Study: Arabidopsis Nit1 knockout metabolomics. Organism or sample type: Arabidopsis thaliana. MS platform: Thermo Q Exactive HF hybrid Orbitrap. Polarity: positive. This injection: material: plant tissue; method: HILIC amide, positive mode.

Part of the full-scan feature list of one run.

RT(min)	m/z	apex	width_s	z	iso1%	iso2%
2.43	345.1448	5.1e5	7	-	-	-
2.44	97.0286	1.1e6	14	-	-	-
2.44	179.0704	6.2e5	4	-	-	-
2.45	257.1022	2.4e6	4	1	12	-
2.45	242.0872	2.0e6	47	-	-	-
2.45	147.0442	1.8e6	3	-	-	-
2.45	464.2130	1.3e6	3	1	19	-
2.45	316.1394	1.3e6	8	1	17	-
2.45	109.0432	1.1e6	3	-	-	-
2.45	184.0606	8.6e5	16	-	-	-
2.45	156.1021	7.6e5	30	-	-	-
2.45	132.1020	7.3e5	3	-	-	-
2.45	109.0456	6.4e5	3	-	-	-
2.45	419.1554	6.1e5	3	-	-	-
2.45	400.1237	5.9e5	11	-	-	-
2.45	118.0652	3.6e6	27	-	-	-
2.45	155.0703	7.5e5	7	-	-	-
2.46	237.1334	1.0e6	5	-	-	-
2.46	127.0391	7.7e5	11	-	-	-
2.47	158.0272	4.4e6	36	-	-	-
2.47	254.1600	3.8e6	5	1	10	-
2.47	85.0285	9.4e5	8	-	-	-
2.48	77.0389	5.6e5	4	-	-	-
2.48	119.0526	4.0e6	1	1	9	6
2.48	149.1366	1.6e6	3	-	-	-
2.48	145.0497	1.4e6	8	-	-	-
2.48	117.0370	9.4e5	5	-	-	-
2.48	151.1400	8.7e5	2	-	-	-
2.49	191.1432	3.3e6	7	1	13	-
2.49	133.1013	1.4e6	6	1	7	-
2.49	137.0962	1.1e6	6	-	-	-
2.49	330.1044	9.0e5	5	-	-	-
2.50	209.1539	2.3e6	8	1	16	-
2.50	271.1655	1.4e6	14	1	15	-
2.50	266.1601	1.4e6	4	-	-	-
2.50	364.1971	1.1e6	4	-	-	-
2.50	101.0599	1.0e6	4	-	-	-
2.50	163.0602	8.6e5	7	-	-	-
2.50	808.3027	8.1e5	5	1	36	-
2.50	176.0707	7.4e5	11	-	-	-
2.50	223.0538	7.0e5	2	-	-	-
2.50	324.1657	5.7e5	4	-	-	-
2.50	274.2743	5.5e5	5	-	-	-
2.51	431.3928	2.2e6	2	1	27	-
2.51	164.0741	2.2e6	3	-	-	-
2.53	388.2004	1.7e6	5	1	19	-
2.53	369.1911	9.5e5	4	1	20	-
2.53	383.1453	5.9e5	10	-	-	-
2.53	285.1335	5.1e5	4	-	-	-
2.54	302.1238	2.7e6	6	1	12	-
2.54	373.1430	1.3e6	6	1	21	-
2.54	285.0972	8.7e5	6	1	12	-
2.55	103.1312	1.2e6	10	-	-	-
2.55	119.1260	8.7e5	2	-	-	-
2.56	403.3615	3.4e6	2	1	28	-
2.56	281.1598	2.5e6	5	1	13	-
2.56	119.1068	2.0e6	5	-	-	-
2.56	165.1276	1.6e6	5	1	10	-
2.56	183.1382	1.0e6	5	-	-	-
2.56	107.0856	9.8e5	7	-	-	-
2.56	149.0963	6.1e5	5	-	-	-
2.56	339.2169	5.6e5	5	-	-	-
2.57	417.1330	3.1e6	8	1	18	-
2.57	192.0657	2.6e6	5	1	12	-
2.57	387.2017	1.6e6	5	-	-	-
2.57	189.1276	1.2e6	5	-	-	-
2.57	123.0805	6.4e5	7	-	-	-
2.57	147.1169	5.8e5	5	-	-	-
2.58	128.1435	2.8e6	4	1	8	-
2.58	178.1341	9.0e5	3	-	-	-
2.58	77.0389	5.1e5	8	-	-	-
2.59	214.1016	6.9e5	8	-	-	-
2.59	234.1338	5.4e5	7	-	-	-
2.59	130.0500	2.2e6	13	-	-	-
2.60	266.2442	4.7e6	2	1	15	-
2.60	102.4117	7.1e5	2	-	-	-
2.60	100.8784	7.0e5	2	-	-	-
2.61	74.0965	9.9e5	38	-	-	-
2.61	103.4005	7.0e5	2	-	-	-
2.61	146.1177	4.5e6	2	-	-	-
2.61	375.3300	4.5e6	2	1	23	-
2.61	237.1124	3.3e6	6	-	-	-
2.61	371.2068	2.1e6	5	-	-	-
2.61	371.0994	2.0e6	5	-	-	-
2.61	221.1175	8.3e5	6	-	-	-
2.61	310.1322	7.6e5	4	-	-	-
2.64	350.2177	1.9e6	5	1	15	-
2.64	535.1815	1.7e6	4	1	28	-
2.64	359.1704	1.6e6	5	1	20	-
2.64	336.1081	1.5e6	5	-	-	-
2.64	116.0707	1.3e6	26	-	-	-
2.64	808.3029	1.2e6	4	1	44	10
2.64	197.1174	1.1e6	10	1	14	-
2.64	146.0602	1.0e6	5	-	-	-
2.64	387.1215	1.0e6	5	1	22	-
2.64	133.1013	8.8e5	5	-	-	-
2.64	318.0977	6.7e5	4	-	-	-
2.64	399.1515	6.0e5	4	-	-	-
2.64	125.1075	5.5e5	15	-	-	-
2.65	252.1092	7.1e5	15	-	-	-
